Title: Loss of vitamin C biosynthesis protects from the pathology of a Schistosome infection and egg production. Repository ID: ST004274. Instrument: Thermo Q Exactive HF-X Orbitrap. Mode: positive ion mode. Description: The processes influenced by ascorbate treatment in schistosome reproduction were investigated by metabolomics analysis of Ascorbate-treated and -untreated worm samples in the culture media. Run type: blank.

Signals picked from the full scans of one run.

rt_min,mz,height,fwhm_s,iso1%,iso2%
13.78,145.097,4.5e4,10,-,-
13.78,242.174,4.3e4,41,-,-
13.78,98.984,3.9e4,6,-,-
13.78,338.935,3.5e4,9,-,-
13.78,284.869,3.5e4,9,-,-
13.80,178.986,5.6e4,32,-,-
13.80,118.064,5.6e4,7,-,-
13.80,376.899,5.2e4,78,-,-
13.82,101.060,4.8e4,20,-,-
13.82,774.270,4.2e4,15,-,-
13.82,384.221,4.2e4,15,-,-
13.82,95.049,4.2e4,27,-,-
13.84,122.096,3.7e4,9,-,-
13.86,195.122,9.2e4,13,-,-
13.88,104.070,1.5e6,14,-,-
13.88,484.827,5.7e4,43,-,-
13.88,540.328,5.6e4,47,-,-
13.88,182.190,5.6e4,36,-,-
13.90,124.087,2.0e5,7,-,-
13.90,280.983,1.1e5,28,-,-
13.90,421.172,9.4e4,43,-,-
13.90,250.037,5.6e4,36,-,-
13.90,296.925,4.6e4,27,-,-
13.90,227.183,4.5e4,17,-,-
13.90,181.097,4.5e4,15,-,-
13.90,186.029,4.3e4,20,-,-
13.90,165.065,3.7e4,13,-,-
13.92,264.011,2.0e5,87,-,-
13.92,119.126,5.1e4,12,-,-
13.92,547.402,4.7e4,10,-,-
13.92,212.078,4.0e4,13,-,-
13.92,129.069,3.8e4,22,-,-
13.94,562.341,6.1e4,35,-,-
13.94,352.971,5.9e4,60,-,-
13.94,111.044,5.2e4,46,-,-
13.94,400.243,4.6e4,39,-,-
13.94,153.091,3.4e4,49,-,-
13.96,236.148,7.0e4,39,-,-
13.96,194.102,4.8e4,20,-,-
13.96,672.405,4.4e4,19,-,-
13.96,168.123,3.8e4,10,-,-
13.98,124.087,1.8e5,17,-,-
13.98,382.043,7.4e4,9,-,-
13.98,433.330,5.7e4,65,-,-
13.98,184.919,5.5e4,12,-,-
13.98,293.004,4.6e4,14,-,-
13.98,75.055,3.8e4,13,-,-
13.98,213.094,3.7e4,14,-,-
13.98,250.177,3.7e4,21,-,-
13.98,591.427,3.6e4,8,-,-
14.00,95.062,8.4e4,16,-,-
14.00,297.081,8.0e4,16,-,-
14.00,314.146,8.0e4,9,-,-
14.00,122.084,8.0e4,19,-,-
14.00,438.840,6.3e4,14,-,-
14.00,169.097,4.6e4,12,-,-
14.00,96.057,3.6e4,6,-,-
14.01,403.182,5.9e4,9,-,-
14.01,152.070,5.8e4,16,-,-
14.01,95.078,5.2e4,65,-,-
14.01,136.075,5.1e4,13,-,-
14.01,452.320,4.8e4,53,-,-
14.01,89.107,4.1e4,9,-,-
14.03,95.062,6.5e4,15,-,-
14.05,225.388,8.2e4,7,-,-
14.05,554.814,4.6e4,31,-,-
14.05,206.991,4.6e4,36,-,-
14.07,334.960,8.8e4,25,-,-
14.07,94.045,4.6e4,5,-,-
14.07,469.853,4.2e4,30,-,-
14.09,179.063,5.6e4,14,-,-
14.09,418.891,5.3e4,47,-,-
14.09,235.080,4.6e4,24,-,-
14.09,188.038,4.4e4,9,-,-
14.09,173.092,3.9e4,12,-,-
14.11,212.099,1.6e5,22,-,-
14.11,369.121,1.3e5,78,-,-
14.11,197.016,8.9e4,39,-,-
14.11,96.057,4.3e4,14,-,-
14.11,434.866,4.2e4,14,-,-
14.13,420.317,6.7e4,13,-,-
14.13,115.086,4.6e4,25,-,-
14.13,358.960,4.5e4,12,-,-
14.13,119.126,4.4e4,28,-,-
14.13,352.936,4.3e4,14,-,-
14.15,179.063,5.7e4,19,-,-
14.15,357.066,4.4e4,13,-,-
14.15,97.065,4.1e4,14,-,-
14.15,352.921,4.1e4,21,-,-
14.15,77.822,3.6e4,27,-,-
14.17,298.943,2.8e5,97,-,-
14.19,371.100,5.9e5,361,-,-
14.19,299.977,1.4e5,78,-,-
14.19,317.933,9.1e4,32,-,-
14.19,258.021,6.5e4,54,-,-
14.19,190.071,4.4e4,47,-,-
14.19,239.105,4.4e4,27,-,-
14.19,153.064,4.4e4,37,-,-
14.19,136.112,4.3e4,9,-,-
14.21,157.133,7.0e4,39,-,-
14.21,212.153,6.7e4,25,-,-
14.21,121.064,6.2e4,41,-,-
14.21,584.354,5.9e4,21,-,-
14.21,161.050,5.0e4,22,-,-
14.21,100.039,4.8e4,21,-,-
14.21,536.859,4.6e4,73,-,-
14.21,300.961,3.7e4,12,-,-
14.21,240.995,3.7e4,25,-,-
14.23,445.118,1.4e6,131,-,-
14.23,402.178,4.0e5,147,-,-
14.23,390.876,1.9e5,113,-,-
14.23,225.042,1.2e5,73,-,-
14.23,314.917,1.1e5,29,-,-
14.23,297.959,5.2e4,79,-,-
14.23,556.853,4.8e4,29,-,-
14.23,170.117,4.6e4,8,-,-
14.23,83.049,4.5e4,16,-,-
14.23,774.270,4.3e4,19,-,-
14.23,432.887,4.0e4,10,-,-
14.23,101.059,3.9e4,21,-,-
14.23,139.111,3.6e4,8,-,-
14.25,122.084,1.2e5,17,-,-
14.25,293.988,8.2e4,61,-,-
14.25,95.062,8.1e4,17,-,-
14.25,216.011,6.4e4,37,-,-
14.25,178.986,5.6e4,21,-,-
14.25,315.970,5.3e4,17,-,-
14.25,545.997,4.8e4,49,-,-
14.25,126.066,4.6e4,23,-,-
14.25,180.044,4.6e4,49,-,-
14.25,459.349,4.2e4,37,-,-
14.25,300.470,4.0e4,35,-,-
14.27,281.967,1.8e5,131,-,-
14.27,245.071,6.1e4,19,-,-
14.27,416.912,5.4e4,20,-,-
14.27,773.271,5.3e4,28,-,-
14.27,375.902,4.3e4,51,-,-
14.27,196.118,4.0e4,30,-,-
14.29,149.059,5.6e4,23,-,-
14.29,496.302,5.0e4,39,-,-
14.29,357.926,4.4e4,23,-,-
14.29,169.085,3.7e4,8,-,-
14.30,122.078,7.3e4,12,-,-
14.30,132.065,7.3e4,7,-,-
14.30,122.106,5.5e4,17,-,-
14.30,122.056,5.3e4,22,-,-
14.30,351.098,3.8e4,25,-,-
14.32,104.070,1.3e6,36,3,-
14.32,222.000,7.3e5,129,-,-
14.32,165.050,3.9e5,50,-,-
14.32,198.000,2.9e5,95,-,-
14.32,212.089,1.2e5,10,-,-
14.32,212.038,8.9e4,87,-,-
14.32,333.168,8.8e4,8,-,-
14.32,194.084,8.5e4,14,-,-
14.32,73.076,4.8e4,8,-,-
14.32,213.094,4.6e4,17,-,-
14.32,92.070,4.5e4,24,-,-
14.32,153.102,3.7e4,13,-,-
14.34,227.060,5.5e5,128,-,-
14.34,250.050,4.7e5,83,12,-
14.34,111.055,4.5e5,135,-,-
14.34,226.179,2.4e5,121,15,-
14.34,144.023,2.2e5,86,-,-
14.34,212.100,1.7e5,32,-,-
14.34,130.049,5.4e4,78,-,-
14.34,160.096,5.2e4,19,-,-
14.34,96.057,5.2e4,14,-,-
14.34,210.112,4.6e4,14,-,-
14.34,206.128,4.0e4,15,-,-
14.34,628.380,3.9e4,10,-,-
14.34,270.147,3.8e4,15,-,-
14.34,308.184,3.6e4,14,-,-
14.36,96.044,1.9e5,141,-,-
14.36,241.154,5.3e4,20,-,-
14.36,283.174,4.4e4,15,-,-
14.36,85.051,3.7e4,7,-,-
14.36,188.128,3.7e4,8,-,-
14.36,95.049,3.6e4,14,-,-
14.36,117.065,3.5e4,14,-,-
14.38,104.107,3.9e5,8,-,-
14.38,145.008,1.0e5,41,-,-
14.38,138.055,9.2e4,19,-,-
14.38,199.000,5.4e4,12,-,-
14.38,95.043,5.3e4,22,-,-
14.38,634.451,4.9e4,25,-,-
14.38,72.081,4.6e4,25,-,-
14.38,313.112,3.9e4,13,-,-
14.38,93.070,3.9e4,14,-,-
14.38,98.071,3.7e4,10,-,-
14.38,144.102,3.7e4,14,-,-
14.38,454.876,3.7e4,8,-,-
14.40,212.101,1.7e5,12,-,-
14.40,307.017,9.4e4,22,-,-
14.40,239.027,8.1e4,34,-,-
14.40,205.047,7.4e4,15,-,-
14.40,547.401,4.6e4,22,-,-
14.40,153.065,4.5e4,6,-,-
14.40,572.826,4.4e4,37,-,-
14.40,116.107,4.3e4,24,-,-
14.40,222.985,4.2e4,8,-,-
14.40,321.912,3.9e4,9,-,-
14.42,447.115,2.9e5,97,35,-
14.42,239.094,2.0e5,115,-,-
14.42,95.085,1.0e5,22,-,-
14.42,206.066,4.1e4,43,-,-
14.44,162.034,5.6e5,64,-,-
14.44,212.102,1.3e5,8,-,-
14.44,185.050,1.2e5,85,-,-
14.44,367.910,8.7e4,12,-,-
14.44,392.873,4.6e4,15,-,-
14.44,470.851,4.0e4,28,-,-
14.46,156.076,1.5e6,5,-,-
14.46,203.060,2.1e5,106,-,-
14.46,157.169,1.3e5,17,-,-
14.46,212.089,8.7e4,13,-,-
14.46,139.987,5.5e4,22,-,-
14.46,194.997,5.1e4,42,-,-
14.46,281.050,3.9e4,13,-,-
14.46,170.117,3.8e4,9,-,-
14.46,95.063,3.6e4,12,-,-
14.46,432.886,3.5e4,9,-,-
14.48,257.967,9.6e4,17,-,-
14.48,186.039,5.5e4,15,-,-
14.48,554.815,4.9e4,10,-,-
14.48,168.068,4.7e4,18,-,-
14.48,94.045,4.5e4,5,-,-
14.48,386.152,4.2e4,7,-,-
14.48,74.061,4.2e4,23,-,-
14.48,158.081,3.6e4,6,-,-
14.50,462.145,1.4e6,80,26,-
14.50,149.023,7.5e5,219,-,-
14.50,429.087,5.1e5,115,-,-
14.50,446.119,4.1e5,60,-,-
14.50,275.977,2.2e5,100,-,-
14.50,351.936,2.0e5,79,-,-
14.50,468.853,1.8e5,79,-,-
14.50,221.084,1.6e5,35,-,-
14.50,359.028,1.0e5,7,-,-
14.50,224.063,5.5e4,67,-,-
14.50,418.891,5.0e4,14,-,-
14.50,257.932,4.3e4,7,-,-
14.50,262.110,3.7e4,5,-,-
14.50,391.876,3.6e4,10,-,-
